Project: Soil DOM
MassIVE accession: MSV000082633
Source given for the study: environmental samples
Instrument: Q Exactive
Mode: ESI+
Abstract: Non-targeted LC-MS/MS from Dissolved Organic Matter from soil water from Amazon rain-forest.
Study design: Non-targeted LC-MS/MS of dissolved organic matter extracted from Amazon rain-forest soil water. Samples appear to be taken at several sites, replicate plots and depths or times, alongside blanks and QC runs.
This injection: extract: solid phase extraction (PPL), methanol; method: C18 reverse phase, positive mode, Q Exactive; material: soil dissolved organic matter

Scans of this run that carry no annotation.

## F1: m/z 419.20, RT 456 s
M/Z:
419.204 401.192 123.080 109.064 149.096 133.101 387.181 341.173 187.111 81.070 95.049 135.080 95.085 189.090 401.234 161.096 157.101 191.106 173.096 341.137 199.111 383.182
Height:
999 276 270 253 231 209 193 193 185 180 180 178 170 168 167 165 163 151 146 144 144 144

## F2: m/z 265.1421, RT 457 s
M/Z:
205.121 265.142 247.132 187.111 233.116 191.106 219.137 159.116 145.101 163.111 173.096 205.085 119.085 189.090 187.147 177.090 147.080 233.080 149.096 173.132 131.085 191.069
Height:
999 949 838 553 500 497 478 413 396 368 356 343 303 282 238 235 234 215 213 212 211 206

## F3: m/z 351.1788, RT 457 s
M/Z:
351.179 333.168 273.147 319.153 301.142 231.137 305.173 227.142 291.157 333.205 241.122 135.080 199.111 149.096 255.137 213.126 245.153 171.116 315.157 259.132 319.115 121.101
Height:
999 820 636 587 418 408 404 404 404 360 352 347 343 337 337 331 325 321 320 304 304 302

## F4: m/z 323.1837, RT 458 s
M/Z:
249.111 291.158 323.183 245.116 305.173 245.153 175.075 203.105 291.122 263.127 217.121 273.145 231.101 287.163 273.112 231.137 263.162 175.111 227.142 217.086 119.085 161.096
Height:
999 999 861 724 716 707 686 640 636 625 546 532 529 490 488 483 451 446 428 402 401 396

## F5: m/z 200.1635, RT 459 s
M/Z:
81.070 95.085 147.116 85.065 165.127 183.137 123.116 105.070 119.085 121.101 91.054 99.080 97.064 137.132 200.164 83.085 79.054 107.085 146.960 128.950 93.070 123.080
Height:
999 944 631 563 469 228 155 154 148 139 109 102 92 92 84 67 66 56 50 48 45 36

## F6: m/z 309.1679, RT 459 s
M/Z:
309.168 291.158 277.142 231.137 259.132 217.122 249.147 189.090 203.106 231.101 189.126 161.095 249.110 175.111 171.116 203.142 235.132 107.085 119.085 217.087 263.163 185.132
Height:
999 901 893 881 630 618 539 501 501 449 440 421 421 417 415 400 385 375 337 335 317 315

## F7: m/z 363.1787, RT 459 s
M/Z:
363.177 345.168 331.152 285.147 299.163 317.173 313.141 243.136 271.132 345.205 303.157 257.116 145.101 285.111 271.167 229.121 161.096 119.085 331.116 225.127 285.185 253.122
Height:
999 305 252 240 224 212 194 189 188 186 173 154 151 148 137 136 135 133 132 130 129 127

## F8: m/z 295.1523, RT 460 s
M/Z:
217.122 263.126 235.132 295.152 203.106 175.111 277.142 245.116 133.101 161.096 189.127 189.090 221.116 171.116 157.101 175.075 147.116 249.147 119.085 235.095 277.178 203.070
Height:
999 979 875 849 659 647 646 625 571 523 517 507 458 424 407 389 381 368 324 315 308 292

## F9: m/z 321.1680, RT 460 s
M/Z:
321.167 303.158 289.142 243.137 243.101 261.147 289.105 261.111 271.130 215.107 229.121 275.163 187.111 173.095 145.101 271.098 201.126 303.194 225.127 215.142 247.132 201.090
Height:
999 453 380 380 289 288 277 273 240 225 222 215 210 200 187 186 182 178 175 173 170 170

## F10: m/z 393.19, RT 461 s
M/Z:
393.188 315.157 375.220 361.163 375.178 109.065 255.137 241.122 333.168 343.152 107.085 119.085 357.205 161.095 227.106 149.095 95.085 269.153 301.141 173.095 121.064 121.101
Height:
999 364 324 323 317 269 250 232 217 217 216 215 214 208 207 206 205 202 195 195 194 193

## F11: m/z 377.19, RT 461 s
M/Z:
377.194 345.169 359.184 299.163 285.147 327.158 299.126 119.085 135.080 317.174 281.152 187.111 271.132 345.131 313.178 225.127 161.095 267.137 257.153 173.096 253.121 303.157
Height:
999 415 394 352 301 208 196 190 190 187 183 179 173 161 159 151 151 147 146 146 145 143

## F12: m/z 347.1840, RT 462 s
M/Z:
347.182 329.173 301.178 315.157 269.152 287.126 269.116 329.137 255.100 305.163 287.163 227.106 315.121 107.085 255.136 283.168 311.162 273.148 241.121 297.147 329.210 227.142
Height:
999 568 281 269 256 246 226 224 216 216 214 200 183 181 179 177 173 162 159 156 147 145

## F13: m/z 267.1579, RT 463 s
M/Z:
235.132 207.137 267.158 217.122 189.127 193.122 249.148 147.116 165.091 175.111 97.064 221.153 151.111 95.085 161.096 161.132 119.085 133.101 151.075 207.102 123.080 93.069
Height:
999 923 906 534 360 319 279 170 155 150 147 136 135 135 131 128 125 121 120 119 116 114

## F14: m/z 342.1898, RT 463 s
M/Z:
233.116 137.059 307.152 275.127 293.137 251.127 167.070 205.121 325.163 257.116 247.132 177.090 229.122 311.148 127.075 215.106 265.142 279.158 187.111 307.188 247.168 289.142
Height:
999 667 575 570 539 518 507 456 441 438 314 303 284 263 257 215 207 202 190 185 172 161

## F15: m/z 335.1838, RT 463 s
M/Z:
335.182 317.173 303.155 257.152 257.116 215.107 317.136 289.179 271.168 201.127 303.120 285.147 275.162 243.100 229.121 275.127 145.101 187.111 261.111 215.142 299.162 243.137
Height:
999 442 373 317 301 286 264 249 245 234 233 232 231 218 211 208 194 193 190 185 184 179

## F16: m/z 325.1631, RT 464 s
M/Z:
233.116 137.059 205.122 275.126 293.136 177.090 215.106 247.132 187.111 229.121 167.070 251.126 307.152 257.116 219.137 173.095 247.169 159.116 109.064 139.075 276.129 265.144
Height:
999 898 679 581 554 450 446 440 426 423 397 396 357 340 288 279 279 265 264 250 221 216

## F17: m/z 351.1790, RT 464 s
M/Z:
351.177 333.168 273.147 259.132 315.195 301.142 291.157 319.152 333.205 255.137 213.126 305.173 119.085 121.101 231.137 107.085 135.080 227.142 203.106 199.110 175.111 241.122
Height:
999 549 454 415 412 368 362 341 338 325 294 290 289 278 267 262 254 253 252 251 251 244

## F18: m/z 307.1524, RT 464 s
M/Z:
307.152 275.126 229.121 289.142 187.111 247.132 215.105 275.090 257.116 201.127 171.116 215.070 289.178 187.075 247.095 159.116 233.116 173.096 107.085 261.148 145.100 205.122
Height:
999 831 624 533 495 489 373 371 368 360 327 311 310 307 293 277 275 272 237 233 221 213

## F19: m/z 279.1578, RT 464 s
M/Z:
279.158 261.147 219.137 219.101 247.132 201.127 233.153 211.095 173.132 159.116 205.122 247.095 205.085 201.090 107.085 229.122 187.111 173.096 159.080 145.100 187.075 163.075
Height:
999 791 621 572 509 478 411 392 379 369 358 351 348 342 331 306 287 259 249 246 243 216

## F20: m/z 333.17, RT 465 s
M/Z:
333.167 315.157 273.147 315.194 255.138 269.153 287.163 301.141 273.111 259.132 213.127 241.122 227.106 227.142 255.101 93.070 199.111 297.147 297.183 287.199 259.095 213.090
Height:
999 229 197 195 190 184 178 149 138 137 132 130 126 115 111 105 105 104 100 99 99 98

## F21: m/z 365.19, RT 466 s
M/Z:
347.184 315.157 287.163 333.172 107.085 269.152 109.064 185.095 199.110 315.194 273.147 333.134 227.107 123.080 227.143 173.096 187.111 161.096 145.101 175.074 348.187 329.174
Height:
999 804 779 779 590 561 561 539 533 523 514 510 493 484 480 464 461 461 447 440 437 432

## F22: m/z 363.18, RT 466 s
M/Z:
363.177 345.168 331.152 285.147 345.205 303.157 257.152 173.096 243.101 303.121 133.101 313.141 299.162 267.137 271.133 327.157 215.106 317.173 243.137 119.085 271.168 225.126
Height:
999 385 351 328 313 264 234 230 218 217 204 203 199 198 197 195 192 190 189 184 182 177

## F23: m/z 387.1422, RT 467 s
M/Z:
313.069 369.132 387.141 167.070
Height:
999 749 257 33

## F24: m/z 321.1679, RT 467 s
M/Z:
321.166 289.142 303.157 243.137 229.122 261.147 201.126 243.100 247.131 229.086 271.132 289.106 201.090 187.111 275.163 261.111 215.143 261.075 173.095 173.132 159.116 303.121
Height:
999 350 345 321 252 223 202 176 175 173 170 166 164 164 157 151 149 139 139 137 134 133

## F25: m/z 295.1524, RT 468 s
M/Z:
217.122 263.126 235.132 203.106 175.111 295.152 161.096 245.117 277.142 189.127 277.178 119.085 157.100 133.101 199.111 189.090 249.147 147.116 221.115 235.096 217.155 123.080
Height:
999 973 892 848 718 717 664 533 519 419 414 396 396 395 390 378 358 336 329 310 289 280

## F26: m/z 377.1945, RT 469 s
M/Z:
377.193 345.168 359.184 317.173 299.163 161.095 285.147 359.221 327.157 135.080 257.151 173.095 299.126 225.126 331.189 123.080 147.080 309.183 271.131 109.064 175.111 211.112
Height:
999 472 422 396 349 262 245 230 222 207 202 191 183 175 173 173 170 169 168 164 164 160

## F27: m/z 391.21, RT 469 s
M/Z:
391.209 149.023 373.199 359.183 177.090 313.142 373.161 313.178 341.173 145.101 267.137 345.205 299.163 355.188 95.085 109.064 161.096 257.117 135.080 285.147 107.085 175.111
Height:
999 661 417 326 300 291 259 245 243 242 242 232 225 218 212 205 196 195 186 185 185 175

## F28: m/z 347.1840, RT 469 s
M/Z:
347.183 329.173 315.158 269.153 287.162 287.126 301.178 173.095 283.167 315.120 227.106 255.138 269.116 107.085 329.136 255.101 187.111 311.162 213.126 174.127 157.101 301.142
Height:
999 403 295 271 262 256 233 196 192 190 180 179 175 168 164 164 159 153 153 152 142 141

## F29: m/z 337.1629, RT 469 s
M/Z:
337.160 235.132 259.131 305.166 319.184 319.158 277.142 305.131 217.122 245.116 287.126 291.158 151.075 231.100 259.169 301.178 171.116 231.137 199.111 161.095 227.106 203.106
Height:
999 565 546 474 466 460 439 432 420 376 348 347 340 329 310 306 303 302 301 300 290 281

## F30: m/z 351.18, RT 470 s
M/Z:
351.177 273.147 333.167 319.153 301.141 259.132 291.158 333.205 213.127 255.137 231.137 135.080 241.121 119.085 161.095 287.163 121.100 133.100 107.085 199.110 175.111 203.106
Height:
999 782 596 535 532 495 492 457 417 416 396 378 344 340 337 328 318 312 311 311 306 305

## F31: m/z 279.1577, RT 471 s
M/Z:
279.157 233.153 247.132 261.147 219.137 205.085 201.126 219.101 201.090 247.096 173.132 187.111 159.116 173.095 145.101 205.121 159.080 177.090 211.095 175.111 229.121 191.106
Height:
999 966 880 865 707 618 607 549 516 444 412 361 360 336 329 324 277 268 264 260 259 252

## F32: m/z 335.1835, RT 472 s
M/Z:
335.181 303.152 317.173 257.153 275.161 289.178 285.147 187.111 257.116 173.095 215.106 303.120 243.138 243.102 299.163 275.126 317.210 303.083 123.080 81.070 171.116 229.122
Height:
999 470 442 314 269 264 261 241 239 237 231 225 222 221 219 217 197 187 174 172 172 169

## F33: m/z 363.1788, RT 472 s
M/Z:
363.177 331.152 285.147 345.205 271.132 303.158 345.164 257.153 243.137 271.166 123.080 109.064 225.128 267.136 135.080 313.141 159.116 317.173 151.075 229.122 303.122 133.101
Height:
999 323 281 277 251 237 229 182 180 176 176 173 167 166 161 160 156 149 144 139 137 136

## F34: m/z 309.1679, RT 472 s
M/Z:
309.166 277.142 231.137 291.158 217.122 259.132 249.148 189.126 189.090 171.116 175.111 263.163 203.106 203.143 161.095 277.107 217.086 249.111 235.131 123.080 231.101 135.080
Height:
999 926 896 684 621 589 521 480 480 454 425 416 399 384 377 373 352 352 349 327 327 304

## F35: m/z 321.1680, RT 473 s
M/Z:
321.167 303.157 243.138 289.142 261.147 201.126 174.127 201.090 187.111 229.121 215.106 275.163 261.112 135.080 173.095 289.105 243.101 257.153 145.101 271.131 109.064 247.133
Height:
999 433 318 291 251 235 207 207 206 200 175 172 169 154 154 151 150 149 148 145 141 136

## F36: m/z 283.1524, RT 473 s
M/Z:
125.096 223.132 205.122 191.106 107.085 181.122 233.117 149.059 251.127 165.091 145.101 163.075 187.111 163.112 141.054 159.116 139.074 121.101 177.127 149.095 85.028 135.080
Height:
999 971 795 597 593 499 430 405 398 386 368 331 294 288 287 270 230 229 228 224 217 213

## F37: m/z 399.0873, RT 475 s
M/Z:
399.088 303.148 317.163 288.123 302.139 301.133 287.118 305.154
Height:
999 810 98 53 48 29 26 25

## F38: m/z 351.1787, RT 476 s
M/Z:
351.178 273.148 333.168 319.152 301.141 333.205 259.133 245.152 319.115 231.137 135.080 95.085 157.101 291.157 119.085 173.096 255.137 145.101 217.122 231.101 133.101 273.111
Height:
999 680 563 537 463 449 436 388 375 347 339 338 338 332 327 324 306 300 300 299 291 288

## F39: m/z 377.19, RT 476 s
M/Z:
377.193 359.183 345.168 107.085 299.163 317.173 327.158 285.147 331.189 201.127 145.101 119.085 281.153 317.137 133.101 135.080 157.101 225.127 345.131 239.141 271.132 341.173
Height:
999 416 387 271 265 236 219 218 214 198 183 176 172 172 172 171 169 168 167 164 163 161

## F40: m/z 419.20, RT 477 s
M/Z:
419.206 387.181 81.070 401.192 107.085 93.070 401.232 135.080 109.064 123.080 341.173 359.183 149.095 175.111 327.159 151.075 161.096 121.101 267.137 109.101 313.178 187.111
Height:
999 234 227 225 211 203 198 195 193 168 164 163 162 162 159 156 155 149 147 141 140 134

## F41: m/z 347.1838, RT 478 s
M/Z:
347.183 329.173 287.163 269.116 315.120 269.150 227.107 255.100 287.126 315.157 329.135 297.110 255.137 199.111 311.163 273.111 157.100 301.178 227.142 213.126 213.090 297.147
Height:
999 419 274 269 237 228 225 224 222 217 194 176 173 168 168 168 167 164 158 154 149 149

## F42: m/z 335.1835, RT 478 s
M/Z:
335.182 317.173 303.156 257.152 285.147 275.127 289.179 275.160 215.106 257.118 107.085 215.141 317.136 243.138 173.095 159.116 317.210 201.090 201.126 187.111 239.142 95.085
Height:
999 471 463 404 333 309 270 260 259 249 247 238 230 220 216 214 213 213 213 211 204 203

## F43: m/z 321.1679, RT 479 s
M/Z:
321.167 303.157 289.142 243.137 261.148 303.193 201.127 229.121 247.132 275.163 261.110 215.142 243.101 145.101 289.106 201.090 271.131 133.101 119.085 173.095 159.116 109.065
Height:
999 454 400 397 380 305 264 247 235 231 231 223 221 211 208 207 198 195 189 186 175 169

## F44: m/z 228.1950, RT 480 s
M/Z:
95.085 175.147 109.101 81.070 83.085 193.158 97.101 133.101 119.085 147.116 228.195 93.070 151.147 111.080 211.168 123.116 137.096 135.116 97.064 149.132 105.069 107.085
Height:
999 744 654 390 343 312 258 213 180 141 134 125 122 111 96 81 77 74 71 69 69 65

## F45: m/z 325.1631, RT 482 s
M/Z:
233.116 137.059 205.121 251.126 167.070 177.090 275.127 257.116 215.106 109.064 229.121 127.075 187.111 293.138 139.074 247.132 97.064 115.075 311.148 307.153 125.059 81.070
Height:
999 992 578 424 381 314 292 279 246 223 216 214 202 176 169 157 136 128 127 125 122 116

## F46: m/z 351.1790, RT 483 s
M/Z:
333.167 319.152 273.147 301.142 259.132 333.205 255.137 107.085 319.115 291.157 227.142 231.138 213.126 171.116 245.116 277.156 109.064 135.080 315.194 159.117 217.121 161.095
Height:
999 911 773 686 679 575 547 541 533 531 518 515 512 507 501 496 481 481 474 469 462 449

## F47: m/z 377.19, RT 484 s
M/Z:
377.193 345.168 299.162 359.180 327.157 257.152 285.146 359.224 317.174 281.152 107.085 119.085 299.126 239.142 109.064 151.075 133.101 317.136 149.096 341.173 257.116 123.080
Height:
999 318 290 272 252 232 215 208 202 196 195 192 191 184 175 172 169 168 164 162 162 159

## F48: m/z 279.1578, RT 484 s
M/Z:
279.158 219.137 261.147 247.132 201.126 201.090 159.116 219.101 233.152 173.132 205.121 205.085 247.095 145.100 159.080 173.096 187.111 229.121 191.106 119.085 191.142 187.148
Height:
999 863 734 699 552 510 485 479 413 386 367 335 331 317 303 296 292 274 273 258 248 240

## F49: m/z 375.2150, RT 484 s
M/Z:
325.178 113.059 375.215 307.168 343.189 97.064 265.158 115.075 283.167 183.116 279.172 357.202 211.111 357.172 229.122 297.183 169.101 343.152 99.043 193.100 261.163 157.101
Height:
999 795 616 559 507 380 295 285 273 261 246 244 240 218 215 214 212 199 176 174 170 168

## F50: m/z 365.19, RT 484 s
M/Z:
287.162 347.184 315.157 333.168 305.173 255.136 273.147 119.085 269.153 227.143 107.085 175.111 147.116 145.100 287.126 241.121 231.137 157.101 135.080 245.116 199.111 163.111
Height:
999 823 822 802 622 607 556 541 530 528 510 485 484 482 449 444 438 435 433 420 417 410

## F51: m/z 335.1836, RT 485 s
M/Z:
335.182 317.173 303.157 257.153 285.147 243.137 275.162 215.142 261.147 145.100 201.090 289.177 187.111 171.116 275.129 215.106 299.163 271.168 119.085 201.127 229.122 149.095
Height:
999 362 307 269 223 212 211 199 181 169 162 161 157 155 154 148 147 144 144 144 141 139

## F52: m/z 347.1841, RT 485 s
M/Z:
347.183 329.173 121.064 269.153 287.163 315.158 287.126 301.178 315.121 227.106 273.147 269.116 241.121 255.101 255.136 213.090 287.090 241.158 149.096 119.085 227.142 297.147
Height:
999 343 299 278 271 221 216 209 179 154 150 147 146 144 143 132 129 123 119 118 117 116

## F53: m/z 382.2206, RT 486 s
M/Z:
347.184 365.195 333.168 287.163 301.178 315.157 319.189 269.152 329.173 227.143 333.132 365.156 297.147 305.173 255.137 287.127 133.101 315.121 231.137 95.085 273.147 305.138
Height:
999 787 505 501 442 382 373 371 340 274 274 274 216 206 205 187 186 185 184 176 174 173

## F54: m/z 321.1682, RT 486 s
M/Z:
321.166 243.137 303.157 289.142 261.147 303.194 275.163 229.121 187.111 107.085 261.110 201.127 173.095 271.132 247.132 159.116 145.101 289.105 215.142 149.095 119.085 215.107
Height:
999 478 442 436 434 339 321 286 269 253 252 251 247 246 245 243 240 233 232 214 208 206

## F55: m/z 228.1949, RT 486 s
M/Z:
95.085 175.147 109.101 81.070 83.085 193.158 97.101 133.101 119.085 228.195 147.116 93.069 151.147 111.080 211.168 137.095 97.064 123.116 107.085 149.132 105.069 135.116
Height:
999 778 672 418 380 329 284 234 189 145 141 129 116 107 105 95 86 83 83 80 80 72

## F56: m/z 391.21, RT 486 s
M/Z:
391.209 149.023 359.184 373.200 313.178 341.173 295.166 107.085 331.189 95.085 225.127 109.064 161.096 119.085 145.101 373.162 299.161 323.161 121.101 281.152 355.188 149.096
Height:
999 523 341 314 285 272 212 183 170 165 157 157 155 153 153 146 145 140 139 134 132 131

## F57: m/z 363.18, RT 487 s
M/Z:
363.177 285.147 345.167 345.204 331.152 271.132 303.157 317.173 257.152 313.142 305.163 285.183 267.137 225.127 107.085 133.101 313.178 211.111 201.127 171.116 119.085 243.101
Height:
999 364 349 318 304 247 238 226 211 206 200 195 182 180 179 171 169 165 162 159 153 148

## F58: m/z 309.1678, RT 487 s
M/Z:
309.167 277.142 231.137 259.132 291.157 217.122 249.148 175.111 189.127 161.095 203.106 235.132 263.164 189.090 175.075 157.100 291.194 171.116 119.085 147.116 217.086 121.101
Height:
999 916 796 728 704 678 584 555 505 411 408 407 407 405 393 358 350 346 346 332 330 326

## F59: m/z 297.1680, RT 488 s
M/Z:
219.137 265.142 187.111 205.122 193.122 247.132 233.116 159.116 173.132 232.927 147.116 279.158 191.106 237.147 177.090 177.127 201.127 173.095 109.064 163.111 261.146 191.142
Height:
999 962 537 520 441 387 330 284 269 224 215 208 194 191 182 176 176 173 170 167 166 163

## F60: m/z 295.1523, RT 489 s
M/Z:
217.122 245.116 203.106 263.127 175.111 235.131 277.142 199.111 295.152 119.085 161.095 221.115 189.127 249.146 133.101 109.064 189.090 157.100 147.116 175.075 105.070 147.080
Height:
999 941 906 870 648 571 522 490 480 409 377 361 343 334 309 303 298 289 260 231 230 229
